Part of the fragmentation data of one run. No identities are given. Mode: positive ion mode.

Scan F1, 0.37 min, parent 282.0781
strong (>30%): 152.056 239.044
medium (5-30%): 98.976 116.984 127.038 129.029 135.028 138.036 153.058 159.000 177.007 197.032 221.031 257.052

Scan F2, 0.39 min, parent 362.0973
strong (>30%): 127.038 203.052
medium (5-30%): 85.030 115.038 145.050 158.997 163.060 177.006 182.075 185.042 191.038 200.042 219.017 279.036

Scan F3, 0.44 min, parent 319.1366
strong (>30%): 319.136
medium (5-30%): 140.068 205.065 317.121

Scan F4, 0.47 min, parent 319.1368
strong (>30%): 319.137
medium (5-30%): 140.067 205.067

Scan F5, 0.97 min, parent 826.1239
strong (>30%): 622.029
medium (5-30%): 188.071 205.098 623.028
weak (<5%): 189.074 203.053

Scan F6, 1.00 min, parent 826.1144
strong (>30%): 622.028
medium (5-30%): 188.071 203.052 205.065 205.098 623.030

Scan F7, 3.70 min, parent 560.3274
strong (>30%): 89.059 111.043 133.085 155.069 177.112 543.304
medium (5-30%): 129.058 175.091 199.110 243.127 544.308

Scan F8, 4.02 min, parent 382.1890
strong (>30%): 382.187
medium (5-30%): 305.159 347.168 349.183 379.677

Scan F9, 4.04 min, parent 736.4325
strong (>30%): 89.059 133.087 155.068 177.111 719.407 720.411 736.429
medium (5-30%): 221.134 644.004

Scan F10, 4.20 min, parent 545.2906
strong (>30%): 542.277 545.286
medium (5-30%): 89.061 542.782 543.287
weak (<5%): 133.087

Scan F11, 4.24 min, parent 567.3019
strong (>30%): 564.291 567.299
medium (5-30%): 133.085 305.159 564.790 565.295
weak (<5%): 89.061 173.076 251.081 261.129 393.204 542.259

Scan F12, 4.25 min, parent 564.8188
strong (>30%): 89.056 133.086 217.105 349.190 393.209 437.233

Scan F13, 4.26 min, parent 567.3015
strong (>30%): 567.298
medium (5-30%): 133.084 564.292 564.792 565.289 565.799
weak (<5%): 87.045 89.058 305.158 349.182 393.213 437.235

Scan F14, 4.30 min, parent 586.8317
strong (>30%): 89.060 133.086 134.091 217.105 261.136 305.158 331.172 349.185 393.207 437.235 438.238 503.256 558.014
medium (5-30%): 177.112

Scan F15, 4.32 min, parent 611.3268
strong (>30%): 608.315 611.323
medium (5-30%): 89.060 133.086 608.819 609.318
weak (<5%): 111.043 177.112 305.157 331.181 349.184 393.209 437.243 586.305

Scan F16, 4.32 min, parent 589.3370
strong (>30%): 89.059 133.085 177.115 586.303 586.805 587.309
medium (5-30%): 111.045 131.066 155.070 331.171 393.212 558.009 586.055 587.817

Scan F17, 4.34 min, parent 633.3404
strong (>30%): 630.325 633.336
medium (5-30%): 89.059 133.085 177.116 305.153 608.319 630.830 631.331
weak (<5%): 437.241 481.250 525.284

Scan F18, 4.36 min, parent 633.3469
strong (>30%): 630.329 633.338
medium (5-30%): 630.831 631.329
weak (<5%): 89.060 133.085 155.072 177.111 261.129 305.156 349.184 393.212 437.229 481.256

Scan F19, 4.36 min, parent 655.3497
strong (>30%): 655.353
medium (5-30%): 89.060 133.084 652.341 652.843 653.348
weak (<5%): 243.120 437.233 525.288

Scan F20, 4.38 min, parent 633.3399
strong (>30%): 630.333 633.337
medium (5-30%): 89.060 133.086 393.210 630.829 631.331
weak (<5%): 261.132 305.159 333.060 349.187 437.233 481.264 631.834

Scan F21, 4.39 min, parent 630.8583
strong (>30%): 87.042 89.060 133.088 137.060 177.113 261.133 311.083 333.057 385.054 393.212 437.234 481.255 525.297 569.312

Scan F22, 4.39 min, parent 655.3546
strong (>30%): 652.342 655.351
medium (5-30%): 133.086 652.843 653.344
weak (<5%): 89.060 311.076 349.036 349.192 385.051 393.207 437.230 630.334 653.848

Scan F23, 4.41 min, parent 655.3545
strong (>30%): 655.352
medium (5-30%): 133.087 652.343 652.841 653.346
weak (<5%): 89.060 177.110 287.145 305.155 393.209 437.234 481.260 525.292 653.853

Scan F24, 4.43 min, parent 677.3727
strong (>30%): 677.365
medium (5-30%): 89.061 133.087 674.356 674.858 675.364
weak (<5%): 177.115 261.131 305.158 393.210 437.239 481.262 525.290 675.853

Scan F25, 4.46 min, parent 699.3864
strong (>30%): 699.378
medium (5-30%): 133.086 177.112 696.369 696.869 697.371
weak (<5%): 89.060 261.131 305.153 349.184 393.206 437.236 481.260 697.866

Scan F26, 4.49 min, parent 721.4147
strong (>30%): 133.085 718.383 718.880 719.381
medium (5-30%): 89.059 131.070 177.114 305.154 393.206 481.263 503.248 525.288 570.330 719.883

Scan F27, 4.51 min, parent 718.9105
strong (>30%): 89.060 133.086 177.111 217.102 261.132 393.206 437.235 481.263 525.288
medium (5-30%): 283.175 331.175 349.192 569.309 622.030

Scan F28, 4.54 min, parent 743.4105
strong (>30%): 743.403
medium (5-30%): 89.060 133.086 349.188 525.288 740.397 740.897 741.399
weak (<5%): 261.131 287.149 305.151 393.209 481.258 741.902

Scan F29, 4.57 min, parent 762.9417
strong (>30%): 89.059 133.085 437.230
medium (5-30%): 87.044 177.109 526.298 622.037 623.030

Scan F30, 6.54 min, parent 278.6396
strong (>30%): 104.108 125.000 154.941 184.073 216.977
medium (5-30%): 86.097 112.991 131.001 136.928 149.009 180.957 190.964 198.967 228.979

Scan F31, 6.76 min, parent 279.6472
strong (>30%): 124.999 184.073
medium (5-30%): 86.096 104.109 136.930 139.031 147.044 154.945 172.953 180.957 181.027 198.969 216.977 240.100

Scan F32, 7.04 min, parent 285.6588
strong (>30%): 104.107 184.074
medium (5-30%): 112.991 131.003 136.931 149.014 154.941 162.950 172.952 180.959 190.962 198.968 216.977 228.981

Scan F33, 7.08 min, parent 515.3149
strong (>30%): 104.107 459.249
medium (5-30%): 86.098 146.981 184.075 313.275 460.254 478.335
weak (<5%): 478.261

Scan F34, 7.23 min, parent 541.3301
strong (>30%): 485.264 539.320
medium (5-30%): 104.106 146.982 184.074 337.206 339.291 486.270 504.341 541.326
weak (<5%): 538.820

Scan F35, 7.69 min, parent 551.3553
strong (>30%): 551.357
medium (5-30%): 184.074

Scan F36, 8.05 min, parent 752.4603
strong (>30%): 283.264 752.455
medium (5-30%): 133.085 184.063 284.265 393.212 749.451 749.955 750.452

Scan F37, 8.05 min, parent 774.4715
strong (>30%): 283.263 774.467
medium (5-30%): 133.085 184.072 284.266 771.449 771.958 772.455 772.958

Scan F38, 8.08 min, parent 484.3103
strong (>30%): 126.036 296.168
medium (5-30%): 127.040 128.036 135.117 153.125 297.170
weak (<5%): 298.169

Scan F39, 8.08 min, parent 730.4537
strong (>30%): 283.264
medium (5-30%): 89.058 133.085 284.263 591.582 672.418 727.431 727.932 728.446

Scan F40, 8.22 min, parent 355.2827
strong (>30%): 355.281
medium (5-30%): 95.085 109.100 253.255

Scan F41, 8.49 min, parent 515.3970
strong (>30%): 231.143 331.215 350.258 350.761 387.241
medium (5-30%): 112.029 121.033 149.012 223.049 240.147 313.206 332.221 351.261 405.254

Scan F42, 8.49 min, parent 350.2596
strong (>30%): 131.003 313.205 331.218
medium (5-30%): 93.020 95.085 112.029 121.030 149.012 167.021 223.049 231.147 295.193 313.274 332.215

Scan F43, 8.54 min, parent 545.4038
strong (>30%): 545.403
medium (5-30%): 545.335
weak (<5%): 545.830

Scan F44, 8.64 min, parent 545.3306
strong (>30%): 545.331
medium (5-30%): 283.263 284.264
weak (<5%): 89.059 542.324

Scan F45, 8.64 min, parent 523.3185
strong (>30%): 283.264 523.318
medium (5-30%): 284.270

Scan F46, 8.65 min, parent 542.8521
strong (>30%): 283.265
medium (5-30%): 284.267

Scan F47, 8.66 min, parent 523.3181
strong (>30%): 283.266 523.318
medium (5-30%): 284.271

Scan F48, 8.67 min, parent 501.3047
strong (>30%): 501.304
medium (5-30%): 283.264
weak (<5%): 498.285

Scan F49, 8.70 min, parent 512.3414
strong (>30%): 126.037 296.169
medium (5-30%): 163.148 283.265 297.173 324.201
weak (<5%): 127.033 128.037 144.048 181.158 298.163

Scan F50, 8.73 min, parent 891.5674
strong (>30%): 891.566
medium (5-30%): 283.015
weak (<5%): 283.265 284.264 534.323 888.576

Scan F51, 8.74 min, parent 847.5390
strong (>30%): 847.541
weak (<5%): 283.262 534.326 535.323

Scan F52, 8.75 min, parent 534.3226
strong (>30%): 534.325
medium (5-30%): 211.132 239.162 318.150 346.181
weak (<5%): 126.038

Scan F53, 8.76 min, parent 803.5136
strong (>30%): 803.512
medium (5-30%): 184.072
weak (<5%): 311.297 800.490

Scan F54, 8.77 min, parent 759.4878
strong (>30%): 184.074 759.488
weak (<5%): 185.076

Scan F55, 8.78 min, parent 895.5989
strong (>30%): 895.599
weak (<5%): 283.263 891.567 892.577

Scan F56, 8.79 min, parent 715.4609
strong (>30%): 715.463
weak (<5%): 311.291 338.172

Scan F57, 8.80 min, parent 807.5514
strong (>30%): 807.547
weak (<5%): 146.981 184.073 283.260 284.266 455.329 605.553 627.532 751.524 804.522

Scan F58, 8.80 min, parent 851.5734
strong (>30%): 851.572
weak (<5%): 847.551 848.541

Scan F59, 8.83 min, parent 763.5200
strong (>30%): 763.522
medium (5-30%): 184.073
weak (<5%): 185.078 284.267

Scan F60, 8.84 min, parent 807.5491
strong (>30%): 807.545
medium (5-30%): 146.983 184.074 207.993 605.549 627.530 628.557 751.529 803.518 804.511 805.518

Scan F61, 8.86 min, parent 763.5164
strong (>30%): 184.074 763.524
medium (5-30%): 185.075
weak (<5%): 760.486

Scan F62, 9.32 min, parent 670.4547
strong (>30%): 670.456
medium (5-30%): 622.028 667.410

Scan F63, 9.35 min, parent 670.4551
strong (>30%): 670.456
medium (5-30%): 667.416
weak (<5%): 668.404

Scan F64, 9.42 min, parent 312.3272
strong (>30%): 312.327
medium (5-30%): 88.077

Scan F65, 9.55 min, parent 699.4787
strong (>30%): 699.477
weak (<5%): 447.296

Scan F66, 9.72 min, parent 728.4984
strong (>30%): 728.495
weak (<5%): 184.074

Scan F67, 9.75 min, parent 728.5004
strong (>30%): 728.498
weak (<5%): 505.339

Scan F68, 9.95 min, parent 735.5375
strong (>30%): 87.045 99.082 115.075 117.089 137.106 157.121 175.138 184.071 233.175

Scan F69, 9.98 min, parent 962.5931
strong (>30%): 962.589
medium (5-30%): 681.354
weak (<5%): 682.352 683.367 684.367 795.626

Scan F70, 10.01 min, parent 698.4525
strong (>30%): 698.453
medium (5-30%): 262.253 675.962
weak (<5%): 263.240 599.500 676.446

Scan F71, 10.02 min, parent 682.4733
strong (>30%): 126.037 296.168 324.200
medium (5-30%): 127.039 135.120 153.126 171.138 181.158 199.172 297.174 325.204 494.338 679.468 682.475

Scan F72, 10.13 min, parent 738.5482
strong (>30%): 738.551
medium (5-30%): 597.488 598.493
weak (<5%): 121.100 147.113 263.239 304.261 306.280 335.258 337.277 599.497 735.461 735.514

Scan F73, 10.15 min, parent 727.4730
strong (>30%): 727.474
medium (5-30%): 704.475
weak (<5%): 184.074 704.974

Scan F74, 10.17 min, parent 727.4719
strong (>30%): 727.473
medium (5-30%): 184.071 704.463

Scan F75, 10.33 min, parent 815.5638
strong (>30%): 815.561
medium (5-30%): 184.073
weak (<5%): 175.129 185.078 337.105 389.251 447.300 505.342 621.421 679.461 812.613 813.524

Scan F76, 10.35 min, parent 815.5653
strong (>30%): 815.559
medium (5-30%): 184.073
weak (<5%): 157.105 175.132 185.080 186.125 233.169 447.294 505.337 563.370 621.422 813.517

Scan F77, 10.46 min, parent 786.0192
strong (>30%): 184.073 786.017
medium (5-30%): 185.076

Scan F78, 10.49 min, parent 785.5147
strong (>30%): 184.073 785.514

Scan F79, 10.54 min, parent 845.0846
strong (>30%): 845.084
medium (5-30%): 843.576
weak (<5%): 117.092 389.248 447.290 505.339 563.374 621.418 737.492 738.502 843.522

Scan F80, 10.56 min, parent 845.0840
strong (>30%): 845.085
medium (5-30%): 843.575
weak (<5%): 175.136 186.124 233.170 273.184 389.249 505.337 621.407 679.453 795.539 842.575

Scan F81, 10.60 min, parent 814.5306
strong (>30%): 814.538
medium (5-30%): 184.075
weak (<5%): 200.118 649.419

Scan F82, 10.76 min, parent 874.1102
strong (>30%): 874.105
medium (5-30%): 872.598
weak (<5%): 99.078 117.089 186.123 447.295 505.316 563.371 575.512 576.519 738.509 853.588

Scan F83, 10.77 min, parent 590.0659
strong (>30%): 590.066
medium (5-30%): 310.310 313.275 521.388 587.552 588.558

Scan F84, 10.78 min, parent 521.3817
strong (>30%): 127.112 327.256 355.284 521.377
medium (5-30%): 349.241 519.343

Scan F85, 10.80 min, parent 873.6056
strong (>30%): 873.603
weak (<5%): 447.317 505.334 563.391 679.457 737.500 795.551

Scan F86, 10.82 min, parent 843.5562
strong (>30%): 843.555
medium (5-30%): 337.273 338.277
weak (<5%): 200.120 339.282 417.251 475.280 591.367 599.498 600.506 601.512 618.515 649.428 821.049

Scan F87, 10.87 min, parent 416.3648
strong (>30%): 151.075 416.365
medium (5-30%): 150.069 152.081 177.090 191.107
weak (<5%): 164.084 205.121

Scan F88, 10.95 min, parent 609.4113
strong (>30%): 609.412
medium (5-30%): 280.264 310.316 448.302 563.552 607.535

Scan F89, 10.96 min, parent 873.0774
strong (>30%): 873.078
weak (<5%): 157.123 359.206 417.243 475.286 533.317 575.502 591.338 591.375 649.407 708.468 765.477 849.584 850.078

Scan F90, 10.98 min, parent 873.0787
strong (>30%): 873.078
weak (<5%): 87.045 157.123 533.327 649.415 707.453 708.457 765.494 849.575 850.072 870.596

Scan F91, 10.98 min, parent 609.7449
strong (>30%): 609.747
medium (5-30%): 607.530
weak (<5%): 282.280 365.153 409.263 447.296 563.546

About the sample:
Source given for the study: food metagenome
Mass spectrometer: maXis
Extract: ethanol-water (19:1)
Material: Breakfast_pastry_NFS
Method: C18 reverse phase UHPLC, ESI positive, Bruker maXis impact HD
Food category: food_source_plant
Setting: solid material, frozen
Dataset: GFOP - Food - Beverage - Data set 1
